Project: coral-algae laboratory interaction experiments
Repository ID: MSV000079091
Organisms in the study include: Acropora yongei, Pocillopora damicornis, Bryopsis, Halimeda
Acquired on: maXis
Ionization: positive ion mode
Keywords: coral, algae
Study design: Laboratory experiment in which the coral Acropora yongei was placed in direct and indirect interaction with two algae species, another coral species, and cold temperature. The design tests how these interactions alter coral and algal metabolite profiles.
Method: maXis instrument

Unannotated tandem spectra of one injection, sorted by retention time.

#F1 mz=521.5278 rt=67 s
308.7512; 370
310.8965; 363
335.0320; 329
339.1057; 336
341.4126; 370
358.8823; 349
368.9827; 404
388.8155; 329
397.8055; 322
404.4836; 582
409.8314; 315
419.3285; 343
422.3304; 329
424.4761; 740
428.8386; 322
429.9768; 343
432.4892; 452
435.4734; 397
435.8179; 397
438.8490; 500
442.4843; 1000
442.9792; 322
447.4878; 363
447.8201; 322
451.4930; 418
451.8177; 479
452.8114; 356
473.2346; 349
480.4830; 616
483.7638; 411
487.7583; 356
493.0526; 329
498.1649; 438
498.4849; 781
507.5025; 596
511.0229; 411

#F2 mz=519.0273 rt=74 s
70.9051; 322
183.0616; 307
368.8984; 322
371.8409; 329
376.9536; 379
386.4157; 329
387.0883; 386
388.8623; 322
412.3466; 336
412.8474; 300
415.8468; 300
416.8159; 364
424.4796; 364
427.8312; 357
429.3213; 407
441.8610; 322
442.4502; 336
450.7614; 457
451.4793; 643
451.9991; 343
453.1411; 407
455.5356; 428
458.8175; 400
460.9878; 314
464.2592; 300
477.0612; 407
480.5285; 314
489.4799; 679
491.8081; 314
493.1141; 436
493.2996; 386
494.7977; 350
498.4932; 1000
498.9985; 507
507.4908; 386
517.2891; 314

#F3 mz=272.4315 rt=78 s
112.9747; 492
135.0131; 383
152.9452; 367
153.0190; 400
166.9608; 492
176.9030; 467
180.9829; 367
181.1247; 417
181.9578; 350
185.9135; 633
194.9035; 467
197.9436; 417
198.9294; 575
200.9565; 375
212.9314; 392
213.8748; 550
213.9185; 450
214.9119; 567
215.8829; 1000
216.8834; 492
221.9342; 458
223.9276; 492
224.9087; 458
225.9087; 458
230.8876; 558
230.9286; 583
233.9146; 425
234.8963; 408
234.9523; 375
239.9506; 375
250.9361; 367
252.9147; 475
252.9622; 383
260.9162; 542
269.9104; 842
269.9376; 392

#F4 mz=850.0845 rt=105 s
301.2032; 320
381.7057; 213
385.0536; 73
415.8713; 160
585.7939; 240
599.7300; 133
607.8105; 293
609.7630; 113
656.9500; 200
668.6924; 193
670.8793; 107
670.9977; 113
673.6631; 260
691.6210; 233
704.7126; 147
714.7313; 87
717.6713; 200
718.6783; 213
735.0057; 220
773.9855; 140
774.7103; 267
780.6931; 127
800.1398; 73
806.0278; 227
807.9902; 1000
808.1030; 213
808.9873; 487
809.0747; 247
809.1693; 300
812.6797; 233

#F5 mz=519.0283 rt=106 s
241.0943; 490
288.2972; 500
323.3874; 479
356.0778; 635
391.4071; 510
395.4856; 583
404.4954; 573
404.8513; 500
408.1584; 490
410.1774; 573
418.3070; 583
419.3201; 479
424.4707; 635
424.9533; 604
426.1222; 625
433.4865; 1000
434.8409; 573
436.7728; 542
442.4819; 812
442.5258; 479
443.4297; 573
445.8278; 510
446.8359; 469
449.8207; 469
450.2973; 552
451.4926; 469
452.0152; 510
453.9901; 990
456.3338; 479
465.8329; 479
470.3064; 635
470.8067; 698
474.1344; 552
489.4900; 604
498.4894; 979
517.5107; 531

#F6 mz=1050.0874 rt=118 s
91.0524; 224
127.1242; 168
129.0527; 1000
130.0688; 64
130.1573; 200
132.9073; 60
629.1191; 92
881.0130; 136
917.3078; 252
943.9838; 212
945.0111; 88
946.0674; 100
948.2519; 112
954.6793; 144
955.9636; 44
959.9883; 148
960.4935; 124
1005.3156; 64
1005.9093; 160
1005.9935; 208
1006.9995; 104

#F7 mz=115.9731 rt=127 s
82.2850; 788
106.9887; 1000

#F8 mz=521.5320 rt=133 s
95.0109; 340
293.9315; 353
301.9136; 386
317.8937; 366
329.8512; 314
365.8646; 425
366.8541; 314
380.8389; 359
386.4780; 386
386.9940; 340
395.4825; 333
397.0083; 399
407.8206; 320
409.8026; 301
424.4877; 686
424.9719; 386
425.8560; 314
428.8225; 301
429.4857; 425
433.4943; 333
434.8382; 307
437.3626; 373
442.4668; 327
447.8615; 327
451.4901; 366
451.9691; 301
455.3994; 373
456.8134; 333
457.3362; 340
467.4903; 399
480.9835; 320
486.5220; 314
486.8773; 314
498.4916; 994
507.5020; 1000
509.4637; 412

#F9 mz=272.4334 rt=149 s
128.8880; 375
138.1126; 383
138.8730; 352
168.9241; 391
185.9026; 492
186.9016; 391
186.9292; 516
187.8988; 484
193.0537; 367
194.9203; 367
196.9211; 367
198.9286; 523
199.9206; 391
203.9154; 430
207.9928; 383
213.9155; 414
213.9387; 367
214.9141; 852
215.8712; 359
216.8919; 414
216.9419; 734
221.9225; 406
223.9079; 391
224.9229; 469
230.9310; 1000
232.9373; 430
233.8941; 375
234.0158; 641
234.9457; 391
242.9441; 547
244.9066; 391
248.9400; 445
251.9078; 703
252.8988; 383
258.9132; 469
260.9259; 438

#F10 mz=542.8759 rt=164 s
135.9991; 273
136.0872; 418
217.2434; 364
229.0663; 400
249.0404; 315
330.9757; 333
333.8539; 279
341.8168; 394
363.0374; 333
386.9711; 291
394.8275; 321
395.4816; 921
397.4765; 321
399.2741; 321
410.8402; 612
411.8377; 321
411.8827; 273
412.8403; 509
414.8416; 279
418.8034; 333
424.4715; 339
428.8559; 1000
428.9467; 285
429.8661; 358
430.7563; 285
430.8373; 309
440.7461; 418
442.4858; 751
451.4955; 339
453.9968; 303
462.3081; 297
467.7962; 327
474.1779; 297
481.0171; 321
481.2831; 279
491.1296; 303

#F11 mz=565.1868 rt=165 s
89.0712; 126
119.0301; 132
136.0619; 1000
161.0535; 152
216.0965; 161
332.0752; 161
332.1086; 172
344.0846; 120
368.4517; 175
373.8833; 146
382.3461; 137
391.3166; 137
398.8330; 143
409.8230; 120
415.6719; 132
429.8734; 126
431.2638; 126
432.8383; 120
437.8954; 149
438.8320; 152
447.8072; 132
448.4764; 146
451.4920; 123
454.7805; 158
455.0392; 132
466.2834; 114
469.7503; 129
470.7851; 143
477.9083; 111
480.8075; 126
481.3002; 123
482.7699; 137
487.4701; 120
497.1001; 129
500.7462; 158
532.7645; 146

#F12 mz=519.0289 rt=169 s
136.0831; 293
321.8662; 299
360.1792; 281
362.8443; 342
367.8188; 372
368.9636; 317
376.9694; 299
382.3698; 323
389.8113; 329
394.8212; 372
395.4782; 622
396.8696; 281
398.8254; 311
406.3571; 293
414.8457; 305
422.9885; 384
424.4838; 281
424.9911; 293
433.4955; 506
436.8230; 281
438.5284; 378
442.4837; 774
443.7943; 293
451.4896; 695
451.9921; 293
452.5026; 299
464.7953; 305
466.7992; 317
480.4838; 671
480.9838; 293
489.4933; 348
498.4976; 1000
498.6710; 287
507.5011; 902
512.2462; 299
516.4894; 317

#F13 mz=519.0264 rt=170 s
136.0570; 331
136.0732; 384
152.0490; 267
245.1431; 349
329.8769; 302
330.0756; 267
356.8445; 256
370.8181; 285
381.8644; 401
386.4706; 262
386.9984; 419
395.4685; 279
398.8253; 262
401.3227; 326
408.2831; 302
424.4623; 267
424.4953; 308
426.2988; 302
431.5283; 343
432.4953; 291
433.4727; 349
442.4893; 721
442.8104; 331
443.0010; 285
449.4666; 326
451.4894; 721
461.8934; 314
480.4802; 552
480.8251; 267
485.1991; 273
498.4846; 1000
499.0143; 326
502.1266; 302
504.2585; 256
507.4893; 535
509.4105; 320

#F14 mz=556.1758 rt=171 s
116.0770; 194
134.0561; 205
136.0614; 1000
150.9771; 171
152.0564; 179
161.0714; 202
197.0188; 186
242.9411; 198
247.0740; 194
285.9628; 190
287.0970; 205
294.0923; 167
313.8625; 156
314.3523; 171
363.3597; 198
372.3361; 175
378.8131; 156
382.8172; 190
408.8501; 179
425.7411; 213
430.8102; 198
442.7731; 179
443.8280; 163
450.7451; 190
451.8052; 224
454.7853; 163
458.8223; 167
460.3269; 190
475.3262; 171
484.8011; 171
486.7686; 167
496.7462; 182
500.8759; 179
503.2682; 167
512.8541; 217
519.5894; 186

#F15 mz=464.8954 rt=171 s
95.0126; 447
147.1201; 358
179.0808; 366
230.9468; 382
269.0759; 431
273.8471; 463
279.8464; 496
293.0193; 447
306.3246; 374
312.8629; 358
315.3436; 797
324.8517; 553
326.8688; 471
330.8927; 480
332.8651; 659
337.0294; 455
339.8605; 504
342.1957; 415
343.8066; 390
352.8773; 756
359.8693; 415
362.8660; 423
367.9639; 496
368.8912; 406
369.8044; 504
370.8878; 374
373.7866; 537
374.7685; 415
384.0358; 488
386.9987; 398
392.8196; 1000
402.0841; 431
406.8304; 398
409.3407; 415
434.3542; 398
435.8485; 447

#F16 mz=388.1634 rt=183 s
101.9491; 406
110.0771; 312
184.0369; 331
195.9069; 306
207.1707; 394
221.9517; 331
222.8857; 306
225.8906; 325
226.9588; 306
242.8915; 331
245.8598; 319
253.8706; 325
254.8694; 631
255.8703; 394
272.1536; 319
274.8974; 306
276.8629; 356
278.8760; 363
282.8809; 1000
283.9021; 363
284.8543; 306
294.8736; 319
301.8907; 325
308.8945; 425
310.8817; 456
314.8488; 306
320.8185; 312
327.8839; 306
330.8818; 325
337.1462; 319
342.3685; 344
346.8677; 419
354.8785; 413
357.8775; 369
358.3854; 394
367.9180; 469

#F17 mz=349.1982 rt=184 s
110.9718; 659
120.0760; 977
125.1060; 557
136.0781; 546
162.0343; 591
180.0801; 580
180.0987; 603
194.9009; 500
195.9237; 659
196.9213; 591
212.9223; 546
215.9068; 591
221.9281; 500
224.8880; 637
226.8871; 614
230.9316; 864
239.8737; 580
242.9196; 648
243.9122; 580
244.9069; 557
245.8568; 511
247.8686; 511
251.9107; 511
252.9060; 557
256.8860; 557
260.9169; 546
263.8864; 546
266.8467; 591
285.8553; 762
290.9005; 796
299.9054; 1000
302.2151; 784
309.3177; 568
311.8722; 921
336.8983; 614
341.3101; 830

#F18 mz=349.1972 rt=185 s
129.1186; 580
159.0993; 640
179.9175; 510
194.9150; 500
200.8949; 510
203.9272; 590
205.9056; 470
206.8850; 450
212.9138; 590
224.8962; 540
231.8918; 500
233.8959; 540
239.0802; 500
243.8969; 560
246.8651; 510
251.9138; 670
254.8802; 640
255.8802; 450
261.9137; 540
262.9057; 490
267.1621; 490
269.9318; 500
272.8762; 520
273.9216; 620
274.3430; 550
275.8566; 450
290.8989; 510
293.8678; 1000
295.3318; 530
299.8954; 530
301.0517; 490
301.3519; 550
301.9078; 510
311.8743; 500
319.8938; 520
327.8910; 530

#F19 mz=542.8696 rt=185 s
95.0108; 229
127.0485; 212
150.9665; 225
153.0562; 208
168.9658; 208
170.9825; 216
330.9800; 212
332.9108; 208
333.8583; 216
334.8644; 225
351.1436; 238
365.1400; 238
368.9690; 346
376.9817; 277
386.9781; 364
391.8425; 221
392.8400; 303
395.4861; 693
399.8036; 238
404.4884; 208
410.0979; 225
410.8451; 1000
412.7960; 242
422.0698; 377
424.4679; 281
428.8549; 480
429.7798; 216
430.2911; 221
433.4934; 273
436.0995; 247
437.8311; 225
442.4848; 333
443.4267; 277
446.8769; 216
447.7950; 277
472.8186; 290

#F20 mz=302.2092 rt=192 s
103.0401; 419
125.9346; 504
133.9110; 385
140.9851; 504
147.9508; 393
152.9625; 393
156.9545; 496
173.0421; 470
176.8976; 393
186.9233; 402
187.9577; 470
204.9331; 385
213.9251; 393
214.9228; 496
215.8879; 795
216.9006; 453
217.9179; 470
222.9034; 427
222.9390; 444
224.8950; 402
227.8873; 923
231.9309; 692
234.9261; 436
239.9196; 461
240.8938; 402
244.9128; 427
245.8939; 1000
249.9511; 487
251.9354; 547
252.0648; 444
254.8757; 402
258.9196; 496
260.7657; 419
260.9134; 393
263.9028; 820
292.8932; 402

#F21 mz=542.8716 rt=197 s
100.8719; 409
117.9913; 371
150.9697; 515
234.8959; 379
235.1183; 394
260.9201; 364
287.1948; 379
302.3567; 379
312.9615; 515
321.9593; 515
334.8540; 439
350.9027; 409
362.3184; 409
370.8644; 402
386.4712; 515
388.4592; 394
395.4822; 492
395.9839; 394
404.4760; 455
408.7538; 364
410.8520; 545
411.2780; 402
412.8561; 364
424.9881; 439
428.3091; 409
428.8744; 1000
429.8557; 432
433.4863; 508
434.0063; 455
440.1582; 409
441.9495; 515
442.4922; 523
451.4898; 689
455.2308; 386
499.4932; 379
509.9722; 439

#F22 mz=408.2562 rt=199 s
129.0621; 402
132.0767; 436
184.1555; 453
201.1227; 410
203.9182; 496
232.9282; 496
255.1042; 419
267.1680; 436
288.6823; 410
290.8965; 787
300.3546; 436
304.9306; 453
314.8528; 436
315.9192; 410
322.3836; 487
323.2103; 410
325.0164; 479
325.7085; 522
328.7044; 427
329.9043; 692
331.8516; 504
336.7060; 581
336.8809; 1000
346.8879; 564
350.8773; 718
351.2210; 530
351.7093; 564
357.3622; 410
367.8416; 522
368.9062; 453
369.8424; 556
373.3455; 470
379.6802; 496
385.2354; 462
387.8751; 402
402.7499; 445

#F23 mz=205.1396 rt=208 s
47.9793; 344
104.9561; 351
110.9674; 366
115.9775; 366
117.9825; 382
120.9523; 695
121.0298; 389
122.9668; 641
125.9657; 397
131.0845; 351
133.9593; 481
137.9630; 366
138.9632; 1000
139.1238; 618
143.9962; 557
145.9574; 405
148.9536; 878
149.9478; 374
150.9892; 420
152.9598; 473
154.9556; 366
155.9174; 366
155.9770; 718
156.9382; 374
156.9751; 977
164.0803; 412
165.9268; 496
166.9529; 580
169.9462; 435
170.9170; 366
170.9716; 420
171.9345; 359
174.9697; 443
178.9284; 618
182.9432; 397
184.9685; 702

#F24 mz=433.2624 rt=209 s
95.0862; 366
110.0749; 420
115.0914; 397
116.0919; 443
120.0747; 382
144.0947; 359
169.1317; 725
170.1304; 420
189.1146; 366
191.0697; 420
197.1237; 481
200.1483; 374
206.9789; 351
208.1362; 359
217.1349; 1000
224.2561; 450
252.8704; 359
267.0867; 374
272.8854; 473
286.1980; 397
287.9868; 351
299.8964; 466
307.0800; 351
310.8403; 389
322.8871; 351
328.3512; 382
329.2020; 405
355.3729; 397
374.3642; 351
397.3377; 366
397.8531; 366
403.3127; 481
408.4921; 427
414.8535; 550
414.8600; 466
417.8681; 427

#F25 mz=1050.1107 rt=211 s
129.0516; 1000
130.0511; 268
131.0529; 219
132.9064; 274
364.3803; 354
367.6935; 195
627.2075; 281
739.6327; 213
774.2292; 177
791.6254; 177
853.3167; 299
881.5410; 165
897.9630; 299
910.1045; 195
921.9714; 98
925.2706; 104
938.5935; 189
944.0364; 256
966.6436; 128
990.6271; 281
1005.9301; 146
1005.9742; 183
1048.0065; 171

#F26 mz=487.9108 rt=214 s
116.0726; 216
141.0648; 216
228.0594; 224
235.0664; 224
295.1980; 212
313.9610; 212
314.8537; 440
322.3909; 195
325.3822; 245
326.0101; 245
327.8004; 203
332.8701; 369
333.8835; 245
340.1904; 216
340.8728; 237
347.1455; 191
350.8865; 291
357.8624; 216
358.8485; 195
371.8642; 241
374.8135; 253
382.8832; 212
392.8321; 361
393.8257; 365
393.8705; 195
410.8383; 1000
413.3448; 270
422.1425; 224
428.8468; 457
429.8630; 220
430.8512; 295
431.8570; 195
446.8701; 203
447.8224; 232
448.4727; 266
460.8559; 224

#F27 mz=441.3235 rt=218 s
110.0768; 313
116.0740; 571
167.1351; 347
170.0549; 299
184.0878; 361
185.1630; 986
213.1564; 1000
229.1696; 503
236.1279; 395
253.2273; 326
260.9097; 367
282.8940; 347
290.7428; 326
291.8813; 347
302.3594; 401
314.8622; 333
323.2305; 320
333.9042; 354
336.8924; 374
340.3364; 320
342.3604; 306
343.8299; 299
344.1839; 340
344.8543; 538
356.8281; 299
361.1263; 449
361.8067; 326
362.8633; 326
363.1808; 306
369.2074; 299
380.9135; 354
401.8162; 313
404.7988; 347
405.8556; 306
408.8411; 395
410.8375; 320

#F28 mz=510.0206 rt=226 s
127.0816; 185
143.1210; 196
181.1136; 188
186.0840; 158
196.9542; 164
201.0745; 158
229.1561; 259
239.1752; 179
284.1972; 1000
285.1946; 205
306.3448; 155
334.9514; 202
354.2441; 170
369.2882; 158
369.3526; 193
371.8289; 179
397.2795; 452
398.2766; 211
410.8349; 199
419.3115; 185
423.3149; 167
423.8264; 173
426.2202; 161
435.8452; 188
437.2461; 253
447.3777; 161
449.1583; 158
451.5000; 179
458.2891; 161
458.7659; 193
459.0342; 161
482.8145; 188
493.1559; 170
498.9632; 164
508.2526; 161
508.4095; 173

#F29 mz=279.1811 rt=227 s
88.0233; 431
113.9635; 380
116.9284; 328
125.0079; 314
131.0457; 314
134.9413; 321
136.9320; 328
141.0391; 453
162.9437; 1000
166.0778; 343
176.9000; 358
180.9465; 503
183.9097; 321
184.9628; 387
185.9077; 343
185.9321; 482
189.0657; 328
194.9105; 547
199.0862; 387
199.9339; 693
200.9340; 577
203.9122; 380
204.8701; 343
216.9530; 387
222.0164; 321
226.9074; 445
230.9308; 431
232.9308; 307
234.9517; 474
236.9413; 321
236.9627; 307
242.9096; 350
252.9142; 372
258.8831; 350
258.9192; 328
263.9147; 380

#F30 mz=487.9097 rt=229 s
127.0884; 231
147.0862; 241
162.0517; 231
244.1130; 222
261.1156; 250
269.1604; 250
298.1051; 222
300.8577; 217
305.9416; 302
314.8589; 396
323.8452; 245
332.8740; 868
332.9207; 217
336.0625; 260
355.2940; 250
360.8698; 217
365.0744; 226
366.8163; 307
368.7915; 226
368.8924; 222
374.8284; 382
376.7992; 344
380.3466; 278
382.3268; 217
382.8245; 245
392.8270; 590
393.8259; 335
399.3613; 260
410.8435; 1000
411.8307; 236
412.1568; 330
420.3426; 245
428.8523; 981
429.8472; 439
430.8015; 269
447.8745; 226

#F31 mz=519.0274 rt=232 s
110.0748; 273
187.0781; 273
207.1246; 268
208.1159; 273
251.1783; 284
261.1347; 312
282.9075; 333
350.8518; 284
353.1572; 295
364.8577; 284
375.2068; 279
386.4711; 312
394.3902; 361
395.4875; 1000
397.9836; 290
398.3366; 273
407.1747; 306
424.4639; 295
424.9612; 279
433.4826; 459
442.4419; 279
442.4904; 552
443.0736; 361
443.2536; 279
450.3476; 317
451.4980; 716
451.9735; 317
460.8339; 284
472.8492; 273
480.4766; 426
492.8401; 328
498.4852; 448
498.9962; 590
507.4758; 306
507.5070; 508
507.9795; 273

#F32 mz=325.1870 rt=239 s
144.9026; 495
161.0008; 537
167.9102; 495
197.0970; 474
203.9156; 610
204.9048; 537
214.0814; 642
214.1163; 579
216.8939; 1000
218.8995; 484
222.8769; 610
226.8990; 474
228.2548; 568
233.9004; 579
236.8899; 442
240.9249; 463
245.0655; 442
245.8817; 748
246.8835; 495
247.8788; 537
250.8795; 526
250.9080; 495
253.9087; 653
254.9203; 547
255.0886; 495
257.1505; 442
258.8655; 484
258.9028; 937
263.8817; 442
273.8883; 442
275.1434; 516
276.9159; 463
281.8940; 579
293.3360; 674
304.9135; 484
310.8336; 526

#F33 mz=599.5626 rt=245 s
110.0726; 727
120.0778; 621
166.0905; 652
183.8099; 621
225.8573; 591
242.1508; 667
249.8186; 742
283.0510; 606
295.0641; 636
316.2013; 636
354.1551; 636
383.1313; 591
393.8214; 606
394.2516; 636
403.2919; 864
411.8010; 591
417.9037; 591
433.2928; 697
438.7938; 667
446.8645; 712
449.3056; 712
460.4077; 727
463.7831; 727
466.7637; 606
471.3065; 773
473.2162; 788
487.4179; 1000
494.7880; 621
498.7790; 833
514.2719; 697
527.7411; 621
540.2795; 667
553.2128; 697
562.7844; 667
563.7753; 697
566.7629; 606

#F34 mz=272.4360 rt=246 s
113.9889; 397
118.9475; 419
139.9573; 346
140.0679; 382
140.9611; 757
162.9360; 375
165.9624; 412
170.9271; 412
175.1352; 441
176.8972; 404
181.9198; 353
185.9016; 434
186.9244; 338
198.9292; 853
201.8872; 397
203.9203; 360
206.8612; 485
206.9785; 404
212.0782; 404
215.8764; 375
216.8826; 338
216.9300; 456
217.8851; 382
224.8888; 397
225.9081; 368
227.0241; 390
227.8937; 493
229.0628; 382
232.9292; 757
234.9535; 1000
242.9002; 485
250.9449; 375
251.0911; 412
263.1141; 353
263.9145; 427
270.2800; 537

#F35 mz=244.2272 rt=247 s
114.9738; 340
121.0995; 313
125.0589; 333
129.9440; 347
138.8633; 347
143.9976; 313
144.9356; 299
155.9111; 381
160.9875; 299
164.9238; 340
164.9934; 374
166.9268; 245
167.0322; 388
168.1725; 306
173.9006; 306
174.0291; 361
174.8931; 340
175.9122; 265
182.9913; 483
186.9799; 252
189.9770; 252
193.1139; 252
194.9072; 1000
195.9062; 292
203.9058; 626
204.8897; 306
204.9126; 435
205.8757; 313
207.9880; 333
212.9186; 299
214.9222; 415
221.9268; 395
230.9231; 245
231.9252; 313
239.9399; 272
240.9363; 401

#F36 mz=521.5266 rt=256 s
129.0980; 188
162.0746; 203
275.6975; 181
294.9827; 192
326.3547; 217
332.3770; 196
341.8939; 181
358.8559; 203
377.9677; 297
378.9676; 177
388.8468; 217
389.3370; 181
395.9834; 188
399.8306; 185
401.1953; 177
413.8581; 188
424.4785; 279
425.8228; 210
426.8491; 199
431.4787; 207
432.4766; 221
442.4852; 1000
451.4937; 645
452.2107; 199
454.5009; 210
459.8574; 246
461.1673; 192
480.4743; 507
489.4984; 196
489.5104; 192
489.9875; 228
498.4941; 605
498.9895; 196
507.4873; 330
509.0112; 217
512.4575; 264

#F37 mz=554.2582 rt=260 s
124.0983; 350
125.0548; 244
137.0580; 628
193.1394; 317
203.1742; 244
207.1078; 311
231.1781; 544
249.1869; 367
250.1871; 383
262.9052; 250
277.1797; 1000
278.1846; 933
286.1309; 244
293.9082; 250
315.1317; 250
322.0911; 294
350.8487; 256
351.2175; 645
352.2269; 467
369.2234; 450
373.6723; 267
387.7931; 328
388.4629; 250
399.8983; 256
412.2662; 311
421.4893; 250
427.2890; 272
427.8523; 339
438.8075; 289
442.4719; 333
448.8307; 267
451.4883; 322
457.0820; 278
464.8983; 267
466.8122; 317
486.7861; 367

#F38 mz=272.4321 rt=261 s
97.9890; 282
144.9238; 271
145.0962; 282
151.9776; 288
154.0213; 243
154.9505; 243
158.9288; 237
160.9171; 226
162.2085; 226
163.1214; 339
165.0605; 243
167.0374; 333
167.9226; 311
172.9294; 260
176.8985; 469
182.9107; 305
183.9636; 418
186.9148; 288
190.9402; 220
194.7810; 215
194.9084; 243
198.9273; 1000
203.0953; 260
206.9143; 260
216.9375; 378
216.9652; 226
226.9216; 232
232.8640; 266
234.9527; 390
242.9033; 322
248.8987; 249
251.9160; 271
254.9291; 254
256.8629; 232
267.7853; 294
269.9076; 220

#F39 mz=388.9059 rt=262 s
185.0520; 354
189.1613; 361
193.0008; 354
197.0351; 367
251.9065; 374
252.9078; 401
253.8858; 340
258.9415; 388
259.3256; 340
260.9129; 531
269.0883; 463
279.8989; 340
280.0752; 361
283.8545; 347
287.9492; 361
288.9960; 463
289.8991; 361
290.8953; 456
293.9075; 435
294.1325; 354
299.1457; 367
299.8942; 816
304.3643; 361
308.8868; 354
310.8755; 1000
314.3726; 408
318.9094; 422
320.8676; 428
325.2022; 340
328.8860; 483
336.8773; 388
337.8650; 347
341.8471; 367
366.8653; 708
386.2911; 564
386.3080; 585

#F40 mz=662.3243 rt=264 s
59.0716; 181
120.0846; 194
136.8397; 177
159.0916; 901
233.1559; 177
237.1254; 198
267.1524; 319
287.9025; 241
295.1404; 396
306.1470; 185
351.1358; 1000
351.2136; 220
352.1429; 336
356.2206; 198
368.1577; 349
369.1640; 233
411.0075; 194
428.8397; 224
441.8070; 190
450.3482; 241
455.0396; 203
481.7893; 190
482.2389; 194
483.7770; 246
512.7966; 250
515.2069; 207
518.1218; 259
526.8111; 246
547.8586; 280
556.2111; 190
566.8068; 185
573.2389; 181
593.4066; 203
595.9133; 271
607.7314; 185
613.7604; 211
